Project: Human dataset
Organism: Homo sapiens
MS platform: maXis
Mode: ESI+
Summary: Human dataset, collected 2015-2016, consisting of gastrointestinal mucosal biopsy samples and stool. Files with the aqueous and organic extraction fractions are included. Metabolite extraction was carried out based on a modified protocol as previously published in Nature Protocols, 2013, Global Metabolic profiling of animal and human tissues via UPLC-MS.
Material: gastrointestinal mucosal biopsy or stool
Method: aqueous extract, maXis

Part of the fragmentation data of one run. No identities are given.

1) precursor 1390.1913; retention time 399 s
m/z;norm. int.
110.073;605
120.082;1000
129.104;964
136.077;924
143.121;291
169.101;291
183.151;422
185.165;310
189.125;391
200.106;306
201.126;361
211.149;335
226.122;358
240.102;374
244.096;301
245.079;328
249.164;342
284.129;808
397.213;335
685.120;378
730.652;291
974.195;286

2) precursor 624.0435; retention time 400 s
m/z;norm. int.
393.977;29
455.997;28
476.003;29
477.998;58
540.016;115
558.026;42
622.042;1000
624.046;38

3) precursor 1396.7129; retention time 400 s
m/z;norm. int.
101.071;303
103.056;366
110.072;434
120.083;1000
129.104;838
136.077;950
141.105;280
189.126;481
200.105;285
219.118;404
226.121;379
266.171;370
284.128;983
285.133;360
343.114;305
388.194;308
405.219;275
656.859;285
685.370;312
730.900;338
912.841;424
913.162;420

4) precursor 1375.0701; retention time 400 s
m/z;norm. int.
103.055;314
110.071;440
120.083;645
129.104;681
136.078;1000
141.102;327
157.100;232
173.131;230
189.127;337
191.117;291
201.124;269
213.161;330
226.156;227
249.163;232
284.129;489
628.547;294
684.871;234
713.408;270
730.908;344
875.814;227
913.158;272
974.556;284

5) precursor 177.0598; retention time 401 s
m/z;norm. int.
90.948;83
93.035;73
94.901;70
96.900;56
97.993;97
103.049;87
107.049;88
112.910;64
116.927;71
121.030;573
122.033;83
122.906;53
123.036;88
128.962;59
142.080;60
149.027;1000
150.031;209
150.843;42
151.021;76
158.061;84
158.914;74
168.933;60

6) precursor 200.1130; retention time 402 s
m/z;norm. int.
70.957;83
105.073;121
106.068;111
107.075;92
108.047;168
109.055;1000
110.056;182
116.931;98
120.025;92
121.003;141
135.951;130
142.063;89
148.978;83
149.028;105
155.061;86
163.961;103
168.066;94
170.098;94
185.087;146
186.091;89
198.138;87
200.115;386

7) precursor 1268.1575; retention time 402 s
m/z;norm. int.
101.073;312
110.074;321
120.084;1000
129.105;782
136.079;628
143.121;253
183.153;344
189.128;442
191.121;377
226.089;225
226.126;379
258.122;240
284.133;625
324.142;255
631.845;225
649.363;260
656.617;312
685.137;264
730.921;225
875.168;237
912.847;230
974.221;245

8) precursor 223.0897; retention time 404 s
m/z;norm. int.
121.026;130
149.019;1000
150.022;140

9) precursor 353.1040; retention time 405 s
m/z;norm. int.
111.993;67
120.963;65
130.006;228
139.009;71
149.019;99
158.007;81
167.993;125
176.999;300
186.002;410
195.007;1000
195.086;80
197.000;111
204.011;334
207.026;83
210.043;70
211.021;69
223.035;146
225.038;108
233.005;103
251.996;78
253.134;64
269.028;79

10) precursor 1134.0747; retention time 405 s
m/z;norm. int.
104.050;284
110.068;566
120.077;714
129.098;1000
136.070;739
156.071;320
166.055;324
173.083;323
186.122;293
209.132;292
220.105;354
226.147;408
237.129;951
238.137;422
240.125;334
284.115;867
319.134;433
350.208;697
380.175;396
451.253;610
684.847;296
812.092;313

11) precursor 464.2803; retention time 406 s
m/z;norm. int.
73.068;41
109.100;48
133.102;45
149.023;60
150.028;52
175.111;61
177.002;45
177.056;43
189.027;35
195.012;38
201.160;78
207.032;38
215.178;69
223.049;39
233.008;111
245.077;1000
246.077;118
246.123;34
263.087;32
339.328;40
412.282;42
464.278;49

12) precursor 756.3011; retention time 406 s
m/z;norm. int.
110.070;644
120.079;714
129.101;1000
136.074;867
156.076;185
159.089;319
166.060;232
169.131;175
186.088;176
186.121;195
201.122;203
209.101;239
213.086;251
226.153;296
237.132;531
240.135;212
251.149;198
256.141;156
284.124;200
322.186;166
350.218;208
451.263;200

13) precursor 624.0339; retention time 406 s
m/z;norm. int.
331.951;20
393.969;34
415.970;20
455.985;30
475.993;26
477.987;64
540.005;125
558.015;38
622.028;1000
624.033;21

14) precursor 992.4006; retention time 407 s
m/z;norm. int.
110.070;657
120.080;493
129.100;1000
130.065;234
136.074;547
159.090;494
166.059;421
213.085;510
217.079;252
220.105;302
226.149;240
237.131;892
251.146;287
284.122;462
319.136;251
350.213;441
351.217;229
447.234;256
451.263;310
584.294;230
590.801;251
812.110;228

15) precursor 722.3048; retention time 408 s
m/z;norm. int.
110.072;1000
120.081;675
129.103;931
136.077;572
156.078;220
159.094;285
171.116;161
185.093;205
185.131;229
187.145;172
209.106;228
212.105;157
213.088;225
220.108;167
223.155;220
226.155;182
237.139;363
240.137;195
251.155;241
284.127;287
319.145;183
350.226;165

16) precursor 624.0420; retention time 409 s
m/z;norm. int.
393.975;32
415.977;20
455.994;25
475.999;33
477.995;53
540.013;130
558.024;50
622.039;1000
624.042;28

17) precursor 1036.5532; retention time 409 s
m/z;norm. int.
120.081;459
121.082;348
129.101;621
136.075;1000
138.055;523
159.092;344
166.084;366
167.087;408
183.114;439
186.119;379
204.083;439
217.086;364
226.117;437
253.117;954
313.148;461
412.216;430
430.232;419
473.251;364
543.314;523
672.823;503
737.414;348
754.352;581

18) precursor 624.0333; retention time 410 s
m/z;norm. int.
331.954;20
393.969;36
413.977;26
415.973;21
455.987;32
475.993;32
477.990;56
540.007;123
558.015;39
622.031;1000
624.034;25

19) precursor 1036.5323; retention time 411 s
m/z;norm. int.
110.068;287
120.078;597
129.100;975
136.072;882
138.051;401
141.098;295
159.088;1000
183.149;352
197.122;308
201.119;403
204.088;295
216.132;424
229.114;314
253.114;595
256.139;304
313.150;386
342.181;295
355.174;300
412.215;430
592.274;338
672.817;749
673.312;356

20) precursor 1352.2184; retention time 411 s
m/z;norm. int.
110.068;318
112.049;379
120.079;903
129.100;563
136.072;662
138.051;546
152.054;464
173.123;449
189.120;374
191.114;316
201.118;313
203.098;464
219.110;347
284.118;1000
632.312;313
656.585;408
656.840;349
677.857;361
684.851;374
685.098;298
785.400;316
974.170;490

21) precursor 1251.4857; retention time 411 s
m/z;norm. int.
110.070;413
120.078;811
129.099;1000
136.073;782
138.054;283
143.116;298
157.097;244
183.115;219
189.119;360
211.140;233
226.150;433
240.092;217
284.121;305
324.122;267
347.161;253
397.204;282
464.273;275
624.810;218
632.055;244
632.317;260
685.616;263
875.436;433

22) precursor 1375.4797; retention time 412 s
m/z;norm. int.
120.078;814
129.100;520
136.073;645
141.097;320
152.053;599
153.100;257
189.119;317
204.084;350
226.119;258
249.154;260
266.153;267
277.153;299
284.118;1000
369.203;276
649.579;282
656.595;271
684.607;266
684.860;364
785.908;274
913.129;361
936.129;277
974.501;280

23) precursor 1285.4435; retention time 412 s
m/z;norm. int.
101.068;221
110.068;304
112.050;242
120.078;1000
129.098;729
132.102;322
136.073;543
168.058;250
183.146;234
189.117;302
201.119;278
203.099;233
204.080;300
219.108;333
240.094;457
242.144;253
284.117;551
624.564;229
649.828;217
654.822;229
684.852;318
685.113;310

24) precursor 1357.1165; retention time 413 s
m/z;norm. int.
110.072;267
112.051;249
120.081;736
129.103;379
136.077;1000
138.057;307
141.105;251
200.109;309
201.122;228
226.157;247
240.100;263
284.127;619
302.209;231
397.211;232
581.282;267
649.856;213
656.849;402
684.864;314
685.108;354
730.904;251
874.796;227
875.129;265

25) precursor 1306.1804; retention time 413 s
m/z;norm. int.
101.070;573
110.071;281
120.081;1000
129.102;797
132.102;281
136.077;539
152.058;317
167.084;361
169.097;318
183.151;265
185.129;282
211.144;501
226.119;258
244.092;384
284.128;847
324.128;286
464.288;258
656.344;320
656.610;265
680.498;260
804.396;269
912.816;282

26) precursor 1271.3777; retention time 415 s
m/z;norm. int.
110.071;439
120.082;1000
129.103;482
136.076;795
138.055;448
189.124;358
201.126;454
204.090;422
211.143;328
240.105;307
245.128;305
284.125;685
342.129;301
563.304;401
581.285;414
628.541;382
649.595;296
656.587;373
875.117;326
912.828;348
913.145;416
913.497;307

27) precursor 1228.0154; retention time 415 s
m/z;norm. int.
110.072;217
120.082;1000
129.067;266
129.102;761
136.075;363
138.057;255
183.149;279
185.093;233
198.085;213
200.137;240
211.111;210
213.158;302
221.129;226
244.093;293
284.124;511
302.213;215
383.228;209
458.205;205
649.857;331
684.630;358
804.397;277
905.459;256

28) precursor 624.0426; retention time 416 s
m/z;norm. int.
393.974;27
415.977;25
455.993;26
475.998;31
477.996;52
540.013;123
558.024;43
622.039;1000
624.041;25

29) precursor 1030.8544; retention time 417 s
m/z;norm. int.
110.071;320
120.081;565
129.102;1000
130.068;359
136.077;430
155.082;346
159.093;297
169.100;313
169.137;326
199.107;254
201.121;299
213.091;451
213.159;287
235.114;256
237.131;254
241.100;340
268.168;275
284.128;283
344.165;272
717.381;275
785.445;313
894.999;254

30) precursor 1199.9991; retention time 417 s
m/z;norm. int.
120.080;301
129.102;151
136.074;159
199.106;144
216.096;147
226.080;114
227.102;144
229.081;338
229.117;117
235.107;114
242.146;122
244.091;1000
246.107;329
340.146;133
343.158;131
357.138;564
357.172;296
358.139;130
450.235;120
470.222;409
571.269;209
709.329;142

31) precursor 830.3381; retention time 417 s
m/z;norm. int.
102.054;172
120.080;742
129.101;1000
130.063;178
136.075;521
155.080;146
157.133;167
159.090;929
169.095;144
171.111;136
185.089;168
185.126;142
186.123;136
187.070;148
200.138;179
201.121;171
213.086;186
226.117;170
226.152;201
227.102;139
275.169;145
460.251;137

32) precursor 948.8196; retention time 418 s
m/z;norm. int.
102.054;126
110.069;129
120.079;584
129.101;1000
130.064;131
136.075;304
159.089;533
169.094;126
169.133;144
171.111;125
185.092;139
197.127;154
201.122;154
203.082;142
213.086;173
226.118;176
240.133;135
258.119;137
286.123;129
367.157;131
427.179;147
808.924;133

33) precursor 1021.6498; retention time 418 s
m/z;norm. int.
120.079;809
129.101;1000
136.074;533
159.091;447
169.131;255
171.110;188
185.126;195
197.127;225
199.105;199
203.086;182
213.085;344
215.134;173
226.114;161
226.152;168
229.113;181
288.120;167
312.153;167
427.183;181
808.925;164
809.422;247
893.982;171
894.497;233

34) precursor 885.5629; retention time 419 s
m/z;norm. int.
110.067;134
120.076;683
129.097;1000
130.061;137
132.075;134
136.070;312
155.111;116
159.085;463
171.106;122
187.064;144
197.121;152
199.062;130
199.099;118
201.114;147
213.079;244
216.090;150
227.094;125
231.104;119
240.123;153
244.084;127
258.110;138
809.394;126

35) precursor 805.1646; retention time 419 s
m/z;norm. int.
102.051;114
110.066;131
120.075;554
129.097;1000
130.060;130
132.075;123
136.069;280
141.060;105
141.096;114
159.084;658
169.090;105
185.121;131
185.158;120
197.119;139
213.079;144
216.091;102
226.146;129
228.124;108
240.126;128
252.124;103
284.113;107
427.164;143

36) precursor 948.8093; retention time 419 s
m/z;norm. int.
110.066;214
120.076;720
129.097;1000
130.059;209
136.070;515
155.075;253
159.085;519
169.128;163
171.142;173
185.123;205
185.157;176
186.115;167
197.120;184
200.130;163
201.115;192
213.078;258
284.113;251
354.163;163
357.158;164
364.138;205
460.233;168
894.462;188

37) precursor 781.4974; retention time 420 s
m/z;norm. int.
110.067;197
120.075;518
129.096;1000
130.059;181
136.070;450
141.096;115
143.111;147
157.127;114
159.085;544
170.052;109
185.120;148
185.155;113
187.064;166
201.115;126
212.133;109
213.080;168
215.128;106
226.109;109
226.146;157
257.117;108
258.116;136
395.185;113

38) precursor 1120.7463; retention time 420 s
m/z;norm. int.
120.077;513
129.096;431
133.056;217
136.070;283
159.071;242
183.105;179
187.062;193
197.120;186
199.100;265
215.092;179
216.088;170
229.073;497
229.111;189
242.142;177
244.082;1000
245.085;264
246.096;385
319.185;265
357.126;615
357.163;228
470.207;270
581.258;188

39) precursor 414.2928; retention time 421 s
m/z;norm. int.
109.100;236
121.098;238
133.099;364
135.113;312
147.114;261
157.096;285
158.075;408
159.114;351
161.127;245
163.108;435
175.143;383
177.125;329
189.125;268
199.141;308
201.158;636
215.174;1000
239.172;279
243.207;271
264.158;236
321.248;887
339.261;541
414.292;296

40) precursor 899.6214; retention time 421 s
m/z;norm. int.
158.078;20
321.251;20
339.262;68
414.294;1000
415.296;238
416.299;32
432.304;291
433.306;71
450.314;41

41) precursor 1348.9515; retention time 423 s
m/z;norm. int.
339.266;31
414.300;1000
415.303;296
416.306;35
432.310;870
433.313;225
434.315;43
450.320;397
451.324;119
899.634;111
900.636;56
901.640;23

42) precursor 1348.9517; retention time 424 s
m/z;norm. int.
120.080;29
129.101;23
136.075;27
339.266;42
414.299;1000
415.302;268
416.306;41
432.310;757
433.313;236
434.316;38
450.321;345
451.325;100
899.634;105
900.636;59
901.641;22

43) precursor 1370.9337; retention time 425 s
m/z;norm. int.
120.078;101
121.083;43
129.101;61
136.076;48
141.101;46
169.095;40
183.150;50
185.127;53
189.120;56
204.086;39
284.124;39
397.200;39
414.298;125
415.300;43
432.309;95
472.302;1000
473.306;244
474.311;96
649.343;57
684.854;38
921.624;57
937.589;42

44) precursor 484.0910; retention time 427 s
m/z;norm. int.
100.944;35
123.008;34
128.034;40
129.070;252
130.072;47
141.017;98
158.976;1000
159.027;39
159.979;132
160.972;691
192.047;71
196.991;46
201.162;39
210.056;42
240.071;51
275.037;526
276.042;146
277.036;208
279.030;43
282.211;36
290.022;49
470.252;37

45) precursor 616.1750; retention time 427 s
m/z;norm. int.
161.127;12
189.161;14
255.991;14
305.073;12
346.863;11
365.324;20
366.320;18
383.330;34
401.335;14
402.346;14
485.145;11
498.156;58
543.146;23
544.149;13
555.169;23
556.177;15
557.162;325
558.166;163
559.162;25
571.194;16
614.181;51
616.176;1000

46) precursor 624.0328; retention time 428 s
m/z;norm. int.
331.952;24
351.958;22
393.969;38
413.975;25
415.969;22
455.987;27
475.992;35
477.989;54
540.006;133
558.016;50
622.029;1000

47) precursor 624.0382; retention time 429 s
m/z;norm. int.
331.954;25
393.973;31
413.980;23
415.976;22
455.990;35
475.996;39
477.992;51
540.010;129
558.021;45
622.034;1000
624.037;28

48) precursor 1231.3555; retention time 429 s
m/z;norm. int.
110.069;124
120.081;323
129.102;304
130.105;81
136.075;220
141.101;116
159.091;95
173.129;81
226.121;87
227.102;79
237.136;98
284.124;241
472.308;142
561.142;92
571.184;199
572.179;88
614.186;93
615.172;1000
616.180;553
617.180;420
1036.560;91
1231.361;314

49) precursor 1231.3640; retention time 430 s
m/z;norm. int.
110.071;120
120.081;147
129.103;202
136.077;86
143.115;68
169.101;67
183.149;80
201.125;87
226.120;76
226.155;98
499.156;69
557.164;72
571.184;199
572.191;152
585.571;65
613.181;99
615.178;1000
616.180;729
617.187;218
677.616;72
818.076;88
1231.367;377

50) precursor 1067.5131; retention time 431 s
m/z;norm. int.
102.054;29
120.081;94
129.103;69
130.063;28
132.081;44
136.077;112
157.135;42
159.091;65
217.140;34
223.021;35
226.158;28
242.153;39
242.188;30
244.097;28
249.128;32
261.159;30
614.188;45
616.185;1000
617.188;515
618.190;134
619.187;39
794.419;40

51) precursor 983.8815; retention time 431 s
m/z;norm. int.
101.071;260
110.073;166
120.082;511
129.103;703
136.078;520
143.119;150
159.092;381
160.093;153
169.134;194
171.113;202
186.124;154
187.079;154
211.146;149
226.119;158
240.140;164
242.153;244
270.121;150
315.133;158
340.193;154
557.170;170
616.182;1000
617.189;469

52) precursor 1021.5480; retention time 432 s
m/z;norm. int.
120.081;834
129.103;518
136.076;846
171.113;225
177.999;222
183.077;312
183.150;361
195.026;366
204.134;417
223.021;1000
242.152;293
244.093;411
284.197;384
315.133;422
326.172;418
336.068;322
433.160;285
616.181;231
631.343;305
794.410;498
795.408;224
907.494;405

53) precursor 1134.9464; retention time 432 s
m/z;norm. int.
120.080;683
121.086;227
129.102;438
136.076;669
183.078;302
183.150;319
195.025;293
204.134;450
223.021;1000
315.130;384
326.172;387
336.069;420
433.156;311
454.233;231
616.180;302
631.343;538
794.408;439
795.411;230
907.496;410
1020.583;325
1021.584;241
1091.618;390

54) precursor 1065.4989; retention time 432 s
m/z;norm. int.
110.071;37
120.080;88
129.101;121
136.075;88
143.116;37
159.089;46
183.111;40
204.137;65
211.145;33
215.139;38
223.021;107
244.097;41
315.133;43
614.182;45
615.181;46
616.181;1000
617.184;419
618.186;117
631.347;40
794.414;36
907.490;38
1020.580;36

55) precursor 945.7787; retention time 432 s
m/z;norm. int.
120.081;1000
129.102;861
136.076;764
183.149;280
185.128;180
199.180;174
204.135;190
213.161;185
235.023;255
242.149;401
244.094;402
278.118;174
284.199;397
315.130;321
326.172;300
522.138;196
616.179;255
617.184;176
631.346;261
794.412;423
795.409;171
907.492;235

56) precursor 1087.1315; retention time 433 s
m/z;norm. int.
110.072;375
120.082;646
129.103;464
130.051;198
136.076;1000
159.091;260
171.113;260
186.128;194
198.124;217
199.106;213
201.128;203
216.100;205
216.133;216
235.148;194
303.105;302
313.188;207
353.176;212
616.180;920
617.184;413
618.186;263
716.454;300
824.517;210

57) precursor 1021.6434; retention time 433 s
m/z;norm. int.
120.080;1000
129.101;496
136.075;981
157.133;245
183.075;354
183.148;445
185.127;261
195.025;306
204.133;428
221.127;300
223.020;875
242.149;377
244.092;540
284.195;322
315.128;599
326.169;525
428.212;288
525.267;277
631.338;357
794.404;849
907.488;393
908.492;351

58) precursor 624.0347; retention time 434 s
m/z;norm. int.
331.952;23
393.969;41
413.976;29
415.971;21
455.990;24
475.994;39
477.988;60
540.006;140
558.017;48
622.030;1000
624.034;29

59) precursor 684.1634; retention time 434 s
m/z;norm. int.
110.069;723
120.078;515
129.102;1000
130.064;234
136.075;955
153.100;305
159.091;378
183.076;213
183.148;224
201.118;213
244.091;246
256.155;217
260.110;218
261.088;224
327.171;220
329.174;232
357.157;326
521.137;442
594.172;309
595.170;309
616.177;244
656.170;508

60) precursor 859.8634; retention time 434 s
m/z;norm. int.
110.071;285
120.080;767
129.101;1000
136.075;742
157.134;169
159.089;431
171.113;191
173.127;148
183.148;249
197.126;164
200.137;177
201.121;252
211.141;147
213.088;184
215.137;152
240.132;243
244.092;319
284.193;231
286.118;157
314.173;167
616.172;377
617.179;185
